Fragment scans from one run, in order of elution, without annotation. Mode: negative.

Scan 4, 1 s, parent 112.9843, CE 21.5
(68.994, 1.00); (112.984, 0.09)

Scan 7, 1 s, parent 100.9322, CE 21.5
(83.929, 0.01); (100.932, 1.00)

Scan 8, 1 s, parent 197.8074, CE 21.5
(103.919, 0.01); (160.841, 0.10); (162.838, 0.25);
(197.807, 1.00)

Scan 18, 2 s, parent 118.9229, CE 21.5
(70.881, 0.18); (118.923, 1.00)

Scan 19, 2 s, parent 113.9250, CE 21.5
(68.994, 1.00); (69.998, 0.75); (113.925, 0.53)

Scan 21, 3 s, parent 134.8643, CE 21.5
(134.843, 0.01); (134.864, 1.00); (134.892, 0.02)

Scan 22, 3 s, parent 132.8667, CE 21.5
(115.919, 0.04); (132.867, 1.00)

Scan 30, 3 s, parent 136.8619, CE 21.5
(92.919, 0.01); (93.033, 0.02); (136.862, 1.00)

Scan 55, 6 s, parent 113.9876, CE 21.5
(68.994, 1.00); (69.998, 0.91); (97.930, 0.08);
(113.987, 0.12)

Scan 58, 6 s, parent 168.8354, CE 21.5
(71.038, 0.10); (71.043, 0.05); (71.049, 0.03);
(125.060, 0.05); (125.096, 0.39); (168.835, 1.00)

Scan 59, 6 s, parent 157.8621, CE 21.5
(57.974, 0.45); (70.954, 0.20); (100.932, 0.35);
(113.059, 0.09); (115.919, 1.00); (125.872, 0.19);
(130.982, 0.06); (157.861, 0.56)

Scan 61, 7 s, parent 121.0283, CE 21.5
(51.161, 0.03); (59.509, 0.04); (70.489, 0.24);
(94.029, 0.06); (113.796, 0.04); (121.028, 1.00)

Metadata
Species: Solanum lycopersicum
Acquired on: Thermo Q Exactive Plus Orbitrap
Study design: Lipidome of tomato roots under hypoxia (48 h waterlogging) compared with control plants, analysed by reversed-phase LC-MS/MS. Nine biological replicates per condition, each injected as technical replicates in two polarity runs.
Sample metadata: material: roots; strain: Moneymaker; method: C30 reversed phase, negative mode; extract: isopropanol/chloroform/methanol lipid extraction; treatment: hypoxia (48 h waterlogging)
Data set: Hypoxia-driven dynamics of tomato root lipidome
